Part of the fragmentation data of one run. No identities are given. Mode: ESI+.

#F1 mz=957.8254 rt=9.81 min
337.272; 3 | 597.486; 7 | 621.486; 21 | 623.503; 12 | 645.490; 6 | 925.722; 6 | 942.753; 100

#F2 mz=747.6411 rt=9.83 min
59.063; 27 | 143.016; 10 | 165.098; 5 | 329.212; 21 | 347.217; 3 | 429.370; 16 | 478.391; 45 | 515.412; 62 | 532.365; 2 | 532.439; 13 | 532.483; 3 | 747.638; 100

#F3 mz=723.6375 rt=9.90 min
59.062; 17 | 319.224; 10 | 333.092; 4 | 445.366; 22 | 687.565; 100 | 687.632; 3 | 687.691; 5 | 688.435; 5 | 723.637; 82

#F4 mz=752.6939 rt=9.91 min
88.113; 48 | 252.284; 3 | 319.228; 16 | 392.286; 4 | 417.383; 4 | 445.361; 29 | 551.332; 12 | 687.467; 11 | 687.507; 6 | 687.532; 11 | 687.564; 84 | 687.587; 22 | 723.478; 12 | 723.529; 24 | 723.634; 100 | 723.734; 9 | 752.691; 90

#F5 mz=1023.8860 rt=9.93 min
184.073; 8 | 337.275; 4 | 621.484; 4 | 623.499; 22 | 647.503; 30 | 671.505; 5 | 951.740; 7 | 968.771; 100 | 1023.881; 36

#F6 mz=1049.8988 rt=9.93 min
184.073; 17 | 623.504; 2 | 647.500; 3 | 767.643; 1 | 769.659; 1 | 793.657; 1 | 951.744; 1 | 968.772; 13 | 1005.885; 1 | 1023.746; 3 | 1023.883; 14 | 1031.906; 5 | 1046.516; 1 | 1049.899; 100

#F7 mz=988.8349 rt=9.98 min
88.113; 3 | 949.725; 16 | 964.828; 34 | 973.728; 70 | 973.798; 100 | 988.821; 28

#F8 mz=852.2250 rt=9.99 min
547.769; 13 | 548.769; 10 | 549.778; 20 | 570.455; 4 | 573.489; 100 | 574.494; 4 | 611.880; 16 | 612.888; 8 | 850.692; 3 | 852.231; 48

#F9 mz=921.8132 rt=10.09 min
311.245; 9 | 312.246; 5 | 313.253; 6 | 337.274; 7 | 338.276; 4 | 339.290; 5 | 573.488; 57 | 574.492; 92 | 575.504; 62 | 576.507; 100 | 599.504; 34 | 600.508; 62 | 601.519; 7 | 602.522; 11 | 621.487; 11 | 622.491; 19 | 623.504; 22 | 624.507; 49 | 625.518; 5 | 626.521; 12 | 647.502; 6 | 648.507; 15 | 649.519; 17 | 650.522; 42 | 886.735; 6 | 901.723; 23 | 904.747; 75 | 918.821; 9

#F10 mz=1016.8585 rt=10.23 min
88.113; 4 | 649.518; 27 | 651.536; 12 | 697.525; 3 | 951.738; 9 | 951.809; 6 | 979.771; 6 | 996.803; 100 | 996.951; 8 | 1016.860; 21

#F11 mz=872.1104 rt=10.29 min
263.238; 4 | 549.487; 3 | 573.488; 51 | 575.502; 100 | 577.518; 23 | 599.503; 71 | 601.518; 48 | 603.533; 3 | 837.733; 5 | 855.744; 44 | 869.968; 3

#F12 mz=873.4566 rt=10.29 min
261.221; 4 | 263.237; 5 | 313.273; 4 | 339.289; 3 | 549.486; 3 | 550.489; 4 | 573.487; 45 | 574.490; 49 | 575.500; 100 | 576.504; 84 | 577.518; 24 | 578.521; 29 | 599.502; 65 | 600.505; 67 | 601.518; 40 | 602.520; 48 | 604.536; 4 | 838.734; 9 | 855.742; 8 | 856.744; 64 | 870.971; 6

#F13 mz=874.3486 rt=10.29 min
573.488; 14 | 574.492; 35 | 575.501; 62 | 576.507; 100 | 577.511; 56 | 578.522; 18 | 579.526; 9 | 599.503; 20 | 600.508; 60 | 601.513; 47 | 602.523; 32 | 603.527; 18 | 839.740; 4 | 856.746; 14 | 857.751; 33

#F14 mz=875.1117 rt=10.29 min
573.487; 8 | 574.491; 28 | 575.498; 57 | 576.506; 84 | 577.510; 100 | 578.520; 21 | 579.525; 17 | 599.503; 11 | 600.507; 44 | 601.512; 69 | 602.521; 28 | 603.525; 30 | 604.531; 3 | 839.737; 5 | 857.750; 47 | 858.750; 4

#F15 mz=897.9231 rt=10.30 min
549.488; 7 | 550.492; 10 | 551.503; 7 | 552.507; 10 | 575.504; 17 | 576.507; 10 | 578.521; 4 | 599.504; 54 | 601.520; 88 | 603.535; 6 | 623.503; 5 | 624.506; 11 | 625.519; 7 | 627.534; 5 | 877.724; 100 | 880.745; 9 | 881.759; 26

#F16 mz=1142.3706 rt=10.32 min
239.094; 6 | 295.103; 5 | 369.121; 6 | 927.738; 19 | 956.768; 31 | 956.859; 100 | 1142.365; 63

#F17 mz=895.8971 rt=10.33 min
573.484; 4 | 587.504; 100 | 589.519; 97 | 599.503; 10 | 601.518; 97 | 603.535; 8 | 615.532; 7 | 869.759; 15 | 886.785; 78

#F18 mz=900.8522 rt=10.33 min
340.293; 3 | 550.491; 5 | 551.494; 4 | 575.503; 17 | 576.507; 28 | 577.511; 29 | 578.523; 5 | 579.523; 4 | 599.503; 17 | 600.507; 59 | 601.513; 93 | 602.523; 78 | 603.526; 93 | 604.539; 15 | 605.541; 17 | 625.520; 5 | 626.523; 19 | 627.529; 31 | 628.539; 9 | 629.543; 14 | 865.755; 10 | 883.767; 100 | 897.906; 7

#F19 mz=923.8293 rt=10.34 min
293.227; 4 | 311.237; 7 | 312.240; 4 | 313.269; 7 | 314.270; 4 | 339.291; 3 | 575.504; 40 | 576.508; 60 | 577.520; 65 | 578.523; 100 | 589.519; 3 | 601.519; 3 | 602.522; 5 | 623.504; 13 | 624.508; 29 | 625.519; 6 | 626.523; 9 | 649.520; 17 | 650.523; 46 | 652.538; 4 | 906.765; 39 | 910.786; 11 | 920.826; 7

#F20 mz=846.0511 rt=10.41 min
184.070; 8 | 265.267; 28 | 601.526; 100 | 758.570; 96

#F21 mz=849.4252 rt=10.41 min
549.487; 75 | 550.491; 72 | 551.503; 24 | 552.507; 30 | 575.503; 93 | 576.506; 100 | 577.518; 57 | 578.521; 68 | 603.536; 16 | 604.539; 29 | 832.748; 8 | 847.051; 5

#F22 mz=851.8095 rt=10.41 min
549.488; 34 | 550.492; 73 | 551.496; 48 | 552.502; 47 | 553.511; 11 | 554.513; 7 | 575.504; 46 | 576.508; 100 | 577.512; 78 | 578.519; 100 | 579.525; 29 | 580.528; 24 | 603.535; 6 | 604.537; 18 | 605.543; 9 | 606.542; 9 | 834.750; 4 | 849.773; 4

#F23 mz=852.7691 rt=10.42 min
549.488; 10 | 550.490; 34 | 551.494; 68 | 552.498; 50 | 553.508; 23 | 554.515; 13 | 575.504; 8 | 576.506; 42 | 577.510; 94 | 578.515; 100 | 579.522; 60 | 580.530; 40 | 581.536; 7 | 604.534; 5 | 605.542; 13 | 606.547; 13 | 834.752; 3 | 835.760; 3 | 849.052; 3

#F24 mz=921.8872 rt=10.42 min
575.500; 5 | 577.514; 3 | 589.522; 8 | 599.504; 5 | 601.520; 5 | 608.858; 5 | 609.871; 7 | 610.875; 5 | 611.877; 3 | 612.880; 5 | 613.521; 13 | 615.535; 14 | 616.904; 4 | 625.521; 4 | 627.534; 8 | 639.530; 6 | 852.782; 4 | 889.791; 9 | 894.860; 8 | 895.777; 12 | 912.797; 100 | 913.320; 10

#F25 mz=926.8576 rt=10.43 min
203.179; 6 | 269.226; 6 | 287.237; 9 | 288.241; 5 | 339.290; 17 | 340.294; 9 | 575.504; 9 | 576.507; 6 | 577.515; 13 | 578.522; 6 | 579.524; 5 | 601.516; 9 | 602.522; 7 | 603.535; 100 | 604.539; 88 | 605.543; 90 | 625.519; 47 | 626.524; 39 | 627.528; 52 | 628.538; 5 | 629.543; 6 | 651.533; 9 | 652.536; 7 | 653.543; 11 | 907.770; 9 | 909.782; 59 | 923.841; 6 | 924.797; 14

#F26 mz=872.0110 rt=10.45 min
121.095; 5 | 184.072; 12 | 203.178; 8 | 229.159; 6 | 263.242; 16 | 265.272; 4 | 313.268; 17 | 551.501; 39 | 573.490; 41 | 573.521; 5 | 574.490; 20 | 575.502; 100 | 577.511; 26 | 597.493; 7 | 599.502; 84 | 601.513; 89 | 603.534; 10 | 784.561; 8 | 784.597; 51 | 784.617; 12 | 855.729; 32

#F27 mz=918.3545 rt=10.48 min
612.886; 12 | 613.891; 100 | 614.899; 12 | 905.758; 4 | 918.351; 97

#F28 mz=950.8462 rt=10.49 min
313.253; 6 | 339.289; 7 | 575.503; 11 | 577.518; 7 | 601.519; 4 | 603.535; 100 | 613.893; 7 | 623.504; 3 | 625.520; 6 | 627.535; 6 | 629.551; 25 | 651.535; 48 | 653.550; 8 | 677.550; 8 | 933.792; 32 | 947.768; 3

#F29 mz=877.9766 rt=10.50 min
147.117; 4 | 161.133; 4 | 369.352; 72 | 575.503; 11 | 576.505; 46 | 577.510; 94 | 578.516; 100 | 579.525; 60 | 580.528; 43 | 601.518; 5 | 602.522; 31 | 603.525; 78 | 604.529; 74 | 605.540; 16 | 606.544; 14 | 860.768; 22

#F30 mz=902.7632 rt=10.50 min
575.499; 4 | 576.505; 4 | 577.515; 14 | 578.521; 12 | 579.525; 11 | 600.505; 6 | 601.516; 46 | 602.521; 72 | 603.525; 100 | 604.536; 46 | 605.539; 46 | 627.532; 7 | 628.537; 12 | 629.543; 20 | 631.556; 3 | 867.770; 6 | 885.781; 40 | 899.911; 4

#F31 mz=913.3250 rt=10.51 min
576.507; 4 | 577.515; 13 | 578.521; 14 | 579.524; 10 | 591.532; 5 | 592.537; 5 | 600.505; 5 | 601.515; 29 | 602.520; 81 | 603.526; 100 | 604.536; 46 | 605.540; 50 | 608.862; 13 | 609.865; 15 | 610.871; 12 | 611.878; 7 | 612.886; 5 | 627.531; 3 | 628.537; 10 | 629.539; 17 | 631.558; 3 | 867.776; 3 | 885.780; 12 | 896.782; 3 | 902.809; 10 | 913.321; 67

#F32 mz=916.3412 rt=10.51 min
603.527; 2 | 608.858; 2 | 609.864; 3 | 610.871; 5 | 611.879; 35 | 612.886; 30 | 613.890; 11 | 913.321; 6 | 913.800; 6 | 916.340; 100

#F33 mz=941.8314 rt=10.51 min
59.063; 10 | 610.871; 4 | 611.879; 34 | 612.883; 33 | 613.892; 12 | 916.338; 51 | 916.813; 2 | 941.826; 100

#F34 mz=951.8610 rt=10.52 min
313.253; 6 | 314.256; 3 | 339.289; 5 | 603.535; 62 | 604.538; 100 | 628.536; 3 | 629.548; 5 | 630.553; 9 | 651.534; 19 | 652.538; 43 | 934.793; 28 | 941.828; 5 | 948.760; 4

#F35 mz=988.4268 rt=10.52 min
88.113; 9 | 313.255; 3 | 339.288; 6 | 603.533; 66 | 604.538; 100 | 628.542; 4 | 629.552; 4 | 630.555; 9 | 651.534; 22 | 652.536; 51 | 906.755; 4 | 934.794; 17 | 951.819; 81 | 988.430; 54

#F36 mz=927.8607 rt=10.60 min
289.253; 4 | 297.258; 4 | 315.269; 9 | 316.272; 4 | 339.290; 11 | 340.292; 5 | 576.506; 5 | 577.519; 61 | 578.523; 74 | 602.524; 4 | 603.535; 46 | 604.538; 65 | 605.549; 14 | 606.554; 20 | 625.519; 4 | 626.521; 8 | 627.535; 60 | 628.539; 97 | 629.550; 6 | 630.552; 8 | 653.550; 41 | 654.554; 71 | 892.783; 10 | 909.791; 7 | 910.795; 100 | 924.848; 8

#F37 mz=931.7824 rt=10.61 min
339.289; 2 | 577.518; 11 | 578.522; 16 | 603.536; 7 | 604.537; 14 | 605.548; 2 | 606.553; 6 | 627.533; 11 | 628.537; 22 | 630.544; 2 | 653.551; 7 | 654.553; 17 | 910.793; 16 | 927.817; 69 | 931.773; 100

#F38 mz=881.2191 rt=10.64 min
265.252; 4 | 577.517; 100 | 578.521; 4 | 579.526; 10 | 580.528; 11 | 581.532; 9 | 603.533; 65 | 605.540; 6 | 606.543; 7 | 607.547; 5

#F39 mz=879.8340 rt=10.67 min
577.517; 14 | 578.522; 54 | 579.526; 100 | 580.529; 71 | 603.535; 8 | 604.538; 27 | 605.542; 58 | 606.545; 48 | 862.783; 5

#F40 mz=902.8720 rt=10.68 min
265.252; 8 | 339.289; 7 | 575.501; 28 | 577.517; 25 | 601.517; 33 | 603.531; 100 | 604.567; 15 | 604.932; 4 | 604.969; 6 | 605.133; 10 | 605.325; 10 | 605.544; 28 | 629.547; 37 | 631.565; 14 | 867.779; 4 | 885.788; 33 | 899.923; 7

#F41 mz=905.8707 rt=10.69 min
575.502; 4 | 577.513; 7 | 578.516; 5 | 579.527; 4 | 601.518; 4 | 603.532; 38 | 604.539; 52 | 605.543; 100 | 606.546; 72 | 607.557; 7 | 608.559; 6 | 629.549; 4 | 631.557; 7 | 632.560; 7 | 888.802; 9

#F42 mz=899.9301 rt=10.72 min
147.117; 4 | 161.133; 4 | 243.211; 3 | 369.351; 100 | 716.634; 18

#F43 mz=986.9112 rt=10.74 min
102.128; 13 | 907.777; 11 | 972.892; 100 | 986.910; 54

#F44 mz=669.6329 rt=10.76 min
369.352; 28 | 370.356; 83 | 371.359; 100 | 372.362; 42 | 649.594; 20 | 669.629; 63

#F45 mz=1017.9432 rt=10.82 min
369.352; 48 | 575.504; 3 | 577.520; 9 | 589.517; 3 | 591.533; 27 | 593.550; 4 | 603.532; 14 | 617.551; 11 | 631.563; 2 | 737.695; 2 | 890.817; 53 | 1017.937; 100

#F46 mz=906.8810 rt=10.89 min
576.506; 9 | 577.516; 28 | 578.523; 42 | 579.527; 46 | 603.534; 11 | 604.538; 40 | 605.545; 80 | 606.554; 91 | 607.557; 100 | 608.569; 7 | 609.571; 8 | 631.565; 11 | 632.570; 46 | 633.573; 57 | 635.587; 3 | 889.812; 9 | 903.927; 5

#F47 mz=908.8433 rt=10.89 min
576.506; 3 | 577.514; 7 | 578.520; 14 | 579.523; 15 | 580.525; 5 | 581.531; 2 | 603.532; 3 | 604.538; 12 | 605.542; 24 | 606.551; 36 | 607.555; 42 | 608.561; 14 | 609.565; 10 | 631.565; 3 | 632.568; 14 | 633.570; 21 | 634.576; 6 | 635.576; 5 | 891.813; 1 | 906.838; 13 | 908.843; 100

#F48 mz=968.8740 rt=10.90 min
578.518; 4 | 579.525; 6 | 580.527; 5 | 605.541; 6 | 606.548; 11 | 607.554; 16 | 608.559; 15 | 609.564; 9 | 633.572; 6 | 634.575; 8 | 635.578; 7 | 669.580; 4 | 671.597; 6 | 908.842; 100 | 909.780; 13 | 951.833; 6 | 968.861; 68

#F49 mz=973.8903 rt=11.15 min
599.504; 5 | 673.612; 6 | 963.833; 100 | 970.854; 35 | 973.894; 23

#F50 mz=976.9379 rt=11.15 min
88.113; 5 | 599.500; 4 | 673.606; 7 | 674.622; 3 | 963.832; 100 | 970.826; 11 | 970.868; 18 | 970.901; 7 | 973.894; 48

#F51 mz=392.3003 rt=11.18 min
149.023; 100 | 150.026; 31 | 167.034; 12 | 168.037; 5 | 279.159; 4 | 280.162; 4

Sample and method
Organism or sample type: Mus musculus
Sample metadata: treatment: maternal Mediterranean diet plus BPA; time: 10 months; material: plasma
Title: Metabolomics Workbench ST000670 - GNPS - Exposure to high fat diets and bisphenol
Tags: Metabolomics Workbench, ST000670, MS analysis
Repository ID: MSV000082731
